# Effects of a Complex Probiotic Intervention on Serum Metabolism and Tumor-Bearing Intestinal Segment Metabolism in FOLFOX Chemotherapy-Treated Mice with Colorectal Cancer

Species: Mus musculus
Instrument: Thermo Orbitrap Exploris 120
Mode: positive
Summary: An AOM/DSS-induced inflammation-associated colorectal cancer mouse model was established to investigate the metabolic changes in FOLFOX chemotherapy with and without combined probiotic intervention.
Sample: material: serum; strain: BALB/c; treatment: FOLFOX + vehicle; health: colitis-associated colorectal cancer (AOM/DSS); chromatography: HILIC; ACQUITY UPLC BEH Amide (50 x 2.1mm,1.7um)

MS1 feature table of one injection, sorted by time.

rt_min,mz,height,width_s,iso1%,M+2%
2.79,230.139,3.2e6,3,12,-
2.79,180.049,2.5e6,5,5,-
2.79,220.108,2.3e6,9,12,-
2.79,196.023,2.0e6,5,4,8
2.79,233.063,1.4e6,4,7,-
2.79,246.095,9.8e5,3,-,-
2.79,224.113,8.8e5,3,-,-
2.79,283.069,5.7e5,3,-,-
2.79,302.064,5.0e5,7,19,26
2.79,244.079,4.1e5,6,-,-
2.79,379.064,2.8e5,7,-,-
2.79,262.069,2.4e5,3,-,-
2.79,114.055,1.8e5,7,-,-
2.79,197.104,1.8e5,3,-,-
2.79,402.098,1.7e5,7,-,-
2.79,280.069,1.6e5,10,-,-
2.79,264.096,1.6e5,6,-,-
2.79,266.173,1.3e5,6,-,-
2.79,548.162,1.2e5,4,-,-
2.79,172.063,1.2e5,4,-,-
2.79,457.162,1.0e5,4,-,-
2.79,162.055,1.0e5,8,-,-
2.79,174.055,9.9e4,9,-,-
2.79,252.157,9.6e4,5,-,-
2.79,261.077,8.3e4,7,-,-
2.80,430.316,2.4e6,3,24,-
2.80,158.067,2.2e6,4,4,-
2.80,239.100,1.9e6,3,-,-
2.80,582.120,1.5e6,3,20,-
2.80,267.095,1.1e6,4,-,-
2.80,286.090,8.4e5,6,18,-
2.80,256.116,8.0e5,3,-,-
2.80,255.074,6.3e5,3,-,-
2.80,138.050,6.2e5,2,-,-
2.80,566.143,5.6e5,3,29,-
2.80,138.048,5.2e5,3,-,-
2.80,138.062,5.1e5,3,-,-
2.80,122.081,4.8e5,13,-,-
2.80,278.574,3.4e5,3,-,-
2.80,402.057,3.1e5,3,-,-
2.80,307.026,2.4e5,7,-,-
2.80,138.046,2.2e5,3,-,-
2.80,138.064,2.0e5,3,-,-
2.80,115.061,1.8e5,4,-,-
2.80,184.003,1.8e5,4,-,-
2.80,268.113,1.7e5,3,-,-
2.80,112.087,1.6e5,18,-,-
2.80,98.035,1.3e5,4,-,-
2.80,434.181,1.2e5,4,-,-
2.80,234.134,1.2e5,3,-,-
2.80,477.213,1.1e5,5,-,-
2.80,245.112,1.1e5,3,-,-
2.80,285.130,9.2e4,4,-,-
2.80,264.145,9.0e4,3,-,-
2.80,315.087,8.4e4,8,-,-
2.80,210.073,8.3e4,5,-,-
2.81,176.011,3.5e6,3,7,7
2.81,290.076,1.7e6,3,21,-
2.81,279.039,1.3e6,5,11,-
2.81,383.116,1.1e6,5,15,-
2.81,200.044,9.7e5,3,-,-
2.81,140.068,8.1e5,5,-,-
2.81,282.013,7.0e5,4,-,-
2.81,263.061,6.1e5,5,-,-
2.81,462.077,4.9e5,3,-,-
2.81,323.040,4.6e5,3,-,-
2.81,220.557,3.7e5,3,-,-
2.81,116.047,3.6e5,3,-,-
2.81,138.061,3.3e5,3,-,-
2.81,435.058,3.3e5,3,-,-
2.81,459.102,2.8e5,4,-,-
2.81,265.592,2.0e5,3,-,-
2.81,266.036,2.0e5,3,-,-
2.81,364.055,2.0e5,5,-,-
2.81,348.078,1.8e5,5,-,-
2.81,399.080,1.7e5,4,-,-
2.81,151.039,1.6e5,3,-,-
2.81,386.146,1.4e5,9,-,-
2.81,197.140,9.1e4,7,-,-
2.81,245.064,8.8e4,4,-,-
2.82,219.027,3.7e6,5,6,6
2.82,363.090,4.5e5,6,-,-
2.82,245.149,3.3e5,8,-,-
2.82,117.102,2.3e5,8,-,-
2.82,98.071,1.9e5,19,-,-
2.82,158.996,1.6e5,5,-,-
2.82,242.114,1.5e5,3,-,-
2.82,229.155,1.3e5,5,-,-
2.82,289.072,9.5e4,5,-,-
2.82,257.099,9.0e4,5,-,-
2.82,99.055,8.9e4,10,-,-
2.82,88.087,8.6e4,6,-,-
2.83,277.089,3.0e6,3,-,-
2.83,275.089,2.5e6,3,-,-
2.83,302.085,1.8e6,5,14,-
2.83,241.105,1.2e6,3,-,-
2.83,390.106,1.2e6,6,-,-
2.83,318.059,1.2e6,7,13,-
2.83,263.074,8.6e5,5,-,-
2.83,278.077,8.6e5,4,-,-
2.83,552.330,7.8e5,3,-,-
2.83,392.105,6.5e5,6,24,-
2.83,212.114,6.3e5,3,-,-
2.83,111.017,6.0e5,6,-,-
2.83,359.124,5.6e5,6,16,-
2.83,574.313,3.2e5,3,-,-
2.83,294.050,2.7e5,3,-,-
2.83,386.124,2.1e5,5,-,-
2.83,288.087,1.7e5,5,-,-
2.83,129.102,1.4e5,19,-,-
2.83,404.117,1.4e5,5,-,-
2.83,286.106,1.4e5,3,-,-
2.83,330.098,1.3e5,5,-,-
2.83,188.082,1.3e5,17,-,-
2.83,163.050,1.1e5,18,-,-
2.83,87.026,1.0e5,3,-,-
2.83,284.073,1.0e5,4,-,-
2.83,171.113,9.7e4,9,-,-
2.84,104.053,2.7e6,5,4,5
2.84,175.119,1.8e6,13,7,-
2.84,406.079,1.2e6,6,-,-
2.84,293.063,8.8e5,3,-,-
2.84,102.055,3.9e5,5,-,-
2.84,348.134,2.8e5,3,-,-
2.84,165.066,2.8e5,17,-,-
2.84,103.087,2.3e5,4,-,-
2.84,319.103,2.1e5,3,-,-
2.84,151.058,2.0e5,4,-,-
2.84,279.048,1.9e5,5,-,-
2.84,116.082,1.7e5,9,-,-
2.84,434.127,1.4e5,4,-,-
2.84,420.091,1.0e5,7,-,-
2.84,326.208,8.3e4,3,-,-
2.86,239.100,3.0e6,3,-,-
2.86,148.097,1.5e6,3,-,-
2.86,428.301,1.3e6,3,-,-
2.86,120.048,1.1e6,11,-,-
2.86,102.037,5.4e5,11,-,-
2.86,114.066,5.4e5,19,-,-
2.86,236.132,5.1e5,3,-,-
2.86,346.222,4.7e5,3,-,-
2.86,256.094,4.6e5,5,-,-
2.86,148.043,4.3e5,3,-,-
2.86,249.085,4.0e5,7,-,-
2.86,225.085,3.2e5,4,-,-
2.86,115.087,2.5e5,13,-,-
2.86,265.058,2.2e5,7,-,-
2.86,136.062,1.5e5,17,-,-
2.86,92.017,8.6e4,10,-,-
2.87,221.092,1.2e6,5,12,-
2.87,255.074,1.2e6,3,-,-
2.87,246.134,1.1e6,3,-,-
2.87,217.118,9.6e5,3,-,-
2.87,121.040,5.3e5,3,-,-
2.87,496.340,3.9e5,5,-,-
2.87,168.077,3.8e5,9,-,-
2.87,525.102,2.9e5,3,-,-
2.87,184.073,2.4e5,5,-,-
2.87,524.371,2.3e5,5,-,-
2.87,297.121,2.3e5,3,-,-
2.87,237.087,2.1e5,5,-,-
2.87,650.116,2.0e5,3,-,-
2.87,365.134,1.9e5,3,-,-
2.87,112.050,1.4e5,14,-,-
2.87,95.060,1.3e5,4,-,-
2.87,787.604,1.2e5,3,-,-
2.87,520.339,1.2e5,4,-,-
2.88,108.011,2.6e6,3,-,-
2.88,1018.152,2.2e6,3,32,41
2.88,1143.166,1.6e6,2,-,-
2.88,127.021,1.4e6,3,-,-
2.88,697.101,1.3e6,2,53,-
2.88,648.063,7.8e5,5,39,25
2.88,518.092,6.1e5,3,-,-
2.88,204.995,5.6e5,4,-,-
2.88,645.055,5.4e5,5,-,-
2.88,718.556,5.2e5,3,67,-
2.88,699.576,4.3e5,5,66,-
2.88,710.569,4.0e5,3,64,-
2.88,593.540,4.0e5,5,36,-
2.88,689.089,3.8e5,3,-,-
2.88,789.048,3.8e5,5,31,32
2.88,143.048,3.8e5,3,-,-
2.88,646.053,3.6e5,5,-,-
2.88,762.083,2.8e5,4,50,-
2.88,657.047,2.7e5,3,-,-
2.88,167.049,2.5e5,4,-,-
2.88,1021.092,2.4e5,4,46,-
2.88,594.539,2.4e5,5,-,-
2.88,330.010,2.4e5,7,-,-
2.88,541.018,2.4e5,4,-,-
2.88,887.097,2.3e5,4,85,-
2.88,273.018,2.1e5,4,-,-
2.88,957.591,1.9e5,4,85,-
2.88,703.575,1.9e5,4,-,-
2.88,447.221,1.9e5,3,-,-
2.88,507.145,1.8e5,3,-,-
2.88,969.584,1.8e5,4,-,-
2.88,189.018,1.8e5,4,-,-
2.88,246.022,1.7e5,4,-,-
2.88,223.006,1.7e5,3,-,-
2.88,906.076,1.5e5,4,69,-
2.88,257.116,1.5e5,3,-,-
2.88,306.994,1.5e5,7,-,-
2.88,74.060,1.3e5,36,-,-
2.88,150.000,1.3e5,5,-,-
2.88,265.093,1.2e5,3,-,-
2.88,685.204,8.3e4,13,-,-
2.89,773.077,3.5e6,3,22,29
2.89,148.004,3.3e6,5,-,-
2.89,523.048,2.5e6,4,15,18
2.89,398.033,1.9e6,3,-,-
2.89,163.978,1.3e6,4,-,-
2.89,768.121,1.2e6,3,75,-
2.89,688.588,1.1e6,3,60,-
2.89,539.020,9.2e5,5,-,-
2.89,813.602,5.8e5,3,68,-
2.89,127.019,5.6e5,3,-,-
2.89,822.116,5.4e5,3,-,-
2.89,884.623,5.3e5,3,-,-
2.89,707.562,5.0e5,5,61,-
2.89,697.601,4.7e5,3,-,-
2.89,1023.104,4.5e5,4,51,51
2.89,585.555,4.5e5,5,44,-
2.89,656.047,4.5e5,5,45,-
2.89,1001.124,4.1e5,3,-,-
2.89,770.069,3.7e5,5,72,25
2.89,637.070,3.7e5,5,61,-
2.89,781.062,3.5e5,4,51,-
2.89,553.314,3.4e5,3,-,-
2.89,832.577,3.1e5,4,68,-
2.89,898.088,2.8e5,5,58,-
2.89,896.082,2.6e5,4,-,-
2.89,895.084,2.6e5,4,-,-
2.89,763.081,2.5e5,4,-,-
2.89,835.583,2.5e5,3,56,-
2.89,586.553,2.4e5,5,-,-
2.89,255.134,2.2e5,3,-,-
2.89,648.563,2.1e5,3,-,-
2.89,719.054,2.0e5,4,-,-
2.89,844.569,1.9e5,3,-,-
2.89,463.195,1.8e5,3,-,-
2.89,950.603,1.8e5,3,-,-
2.89,843.570,1.8e5,5,-,-
2.89,708.063,1.7e5,4,56,-
2.89,700.076,1.6e5,3,-,-
2.89,949.605,1.6e5,3,-,-
2.89,1039.079,1.6e5,4,-,-
2.89,960.598,1.5e5,3,95,-
2.89,1148.116,1.4e5,3,-,-
2.89,777.070,1.3e5,3,-,-
2.89,895.580,1.3e5,3,-,-
2.89,968.584,1.2e5,4,-,-
2.89,235.071,1.1e5,3,-,-
2.89,1031.092,1.0e5,4,79,-
2.90,157.097,3.1e6,3,-,-
2.90,89.035,1.1e6,15,-,-
2.90,168.044,9.5e5,3,-,-
2.90,143.118,9.1e5,3,-,-
2.90,156.077,8.2e5,6,-,-
2.90,274.165,4.9e5,4,-,-
2.90,144.982,4.4e5,9,-,-
2.90,227.103,3.7e5,8,-,-
2.90,218.092,3.5e5,13,-,-
2.90,190.082,3.4e5,4,-,-
2.90,824.592,2.8e5,3,56,-
2.90,183.076,2.6e5,7,-,-
2.90,125.071,2.4e5,6,-,-
2.90,645.555,1.9e5,5,-,-
2.90,174.112,1.7e5,5,-,-
2.90,237.123,1.6e5,3,-,-
2.90,770.568,1.1e5,3,-,-
2.91,147.113,2.7e6,4,-,-
2.91,116.071,8.3e5,12,-,-
2.91,160.097,6.3e5,5,-,-
2.91,101.071,4.3e5,11,-,-
2.91,162.076,3.0e5,13,-,-
2.91,99.092,2.6e5,17,-,-
2.91,152.071,2.5e5,4,-,-
2.91,249.098,2.4e5,6,-,-
2.91,145.097,2.3e5,7,-,-
2.91,236.103,2.3e5,7,-,-
2.91,352.129,2.3e5,4,-,-
2.91,312.067,2.0e5,3,-,-
2.91,309.166,1.3e5,10,-,-
2.92,413.998,2.4e6,3,-,-
2.92,388.035,2.2e6,3,26,-
2.92,396.023,2.2e6,3,-,-
2.92,395.526,1.4e6,3,-,-
2.92,469.047,8.4e5,3,-,-
2.92,133.097,8.2e5,11,-,-
2.92,582.547,7.7e5,5,39,-
2.92,270.010,7.4e5,5,-,-
2.92,383.116,7.1e5,3,-,-
2.92,398.020,6.6e5,3,-,-
2.92,160.037,5.1e5,3,-,-
2.92,457.532,5.1e5,3,37,-
2.92,180.087,4.8e5,10,-,-
2.92,276.101,4.8e5,3,-,-
2.92,520.039,4.7e5,5,46,-
2.92,298.138,4.6e5,3,-,-
2.92,389.033,4.5e5,2,-,-
2.92,397.021,4.5e5,2,-,-
2.92,244.108,4.5e5,7,-,-
2.92,328.055,4.3e5,3,-,-
2.92,88.076,4.3e5,5,-,-
2.92,524.096,3.9e5,3,-,-
2.92,664.031,3.9e5,6,-,-
2.92,296.093,3.7e5,3,-,-
2.92,250.080,3.7e5,5,-,-
2.92,332.517,3.6e5,3,-,-
2.92,198.097,3.4e5,4,-,-
2.92,574.559,3.4e5,5,44,-
2.92,288.983,3.2e5,7,-,-
2.92,280.103,3.2e5,15,-,-
2.92,914.061,2.8e5,5,-,-
2.92,453.069,2.6e5,3,-,-
2.92,415.993,2.5e5,3,-,-
2.92,583.048,2.4e5,5,-,-
2.92,266.054,2.2e5,6,-,-
2.92,575.557,2.0e5,5,-,-
2.92,261.144,2.0e5,2,-,-
2.92,288.144,2.0e5,7,-,-
2.92,531.029,1.4e5,5,-,-
2.92,916.057,1.4e5,5,-,-
2.92,306.137,1.4e5,7,-,-
2.92,726.538,1.2e5,5,-,-
2.93,138.074,1.5e6,5,-,-
2.93,390.106,1.1e6,4,-,-
2.93,344.032,1.0e6,4,-,-
2.93,279.039,8.2e5,5,10,-
2.93,204.087,3.6e5,3,-,-
2.93,282.013,2.0e5,3,-,-
2.93,307.026,2.0e5,3,-,-
2.93,202.108,1.7e5,3,-,-
2.93,279.048,1.6e5,5,-,-
2.93,288.087,1.5e5,4,-,-
2.93,126.055,1.5e5,20,-,-
2.93,229.080,1.5e5,3,-,-
2.93,228.084,1.5e5,3,-,-
2.93,459.102,1.4e5,3,-,-
2.93,158.996,1.1e5,5,-,-
2.93,260.055,9.6e4,4,-,-
2.93,161.129,9.4e4,3,-,-
2.93,266.173,8.9e4,3,-,-
2.93,323.000,8.2e4,3,-,-
2.94,243.095,3.1e6,3,-,-
2.94,148.097,2.1e6,3,7,-
2.94,302.085,1.5e6,5,16,-
2.94,406.079,1.2e6,5,-,-
2.94,263.074,8.4e5,5,9,-
2.94,127.098,7.1e5,16,-,-
2.94,259.069,4.9e5,3,-,-
2.94,359.124,4.6e5,5,-,-
2.94,153.088,4.6e5,9,-,-
2.94,363.090,3.2e5,4,-,-
2.94,74.024,3.0e5,3,-,-
2.94,180.049,2.4e5,4,-,-
2.94,260.149,2.0e5,9,-,-
2.94,595.126,1.9e5,3,-,-
2.94,386.124,1.5e5,4,-,-
2.94,196.097,1.5e5,2,-,-
2.94,404.116,1.3e5,4,-,-
2.94,330.098,9.3e4,3,-,-
2.96,318.059,1.3e6,5,15,7
2.96,245.100,6.2e5,3,-,-
2.96,184.090,2.3e5,4,-,-
2.96,169.986,1.8e5,3,-,-
2.96,189.160,1.6e5,17,-,-
2.96,434.127,1.6e5,3,-,-
2.96,241.093,1.6e5,3,-,-
2.96,349.073,1.3e5,3,-,-
2.96,365.047,1.1e5,3,-,-
2.96,144.113,8.9e4,5,-,-
2.96,141.005,8.7e4,5,-,-
2.97,241.080,1.1e6,2,-,-
2.97,169.058,7.1e5,3,-,-
2.97,262.165,7.1e5,4,11,-
2.97,216.030,5.6e5,4,-,-
2.97,257.053,4.9e5,3,-,-
2.97,146.081,3.8e5,3,-,-
2.97,216.054,3.7e5,3,-,-
2.97,129.066,3.6e5,16,-,-
2.97,145.134,2.7e5,3,-,-
2.97,147.076,2.4e5,3,-,-
2.97,379.064,2.3e5,5,-,-
2.97,234.027,2.0e5,3,-,-
2.97,261.074,1.7e5,3,-,-
2.97,309.138,1.3e5,3,-,-
2.97,320.152,1.2e5,16,-,-
2.97,152.032,1.1e5,3,-,-
2.97,158.973,9.8e4,5,-,-
2.97,198.124,9.6e4,4,-,-
2.97,116.986,9.6e4,5,-,-
2.97,183.113,9.6e4,18,-,-
2.97,760.583,8.6e4,5,-,-
2.98,194.048,1.2e6,3,-,-
2.98,130.050,9.7e5,3,-,-
2.98,162.112,9.2e5,3,-,-
2.98,402.285,7.3e5,3,-,-
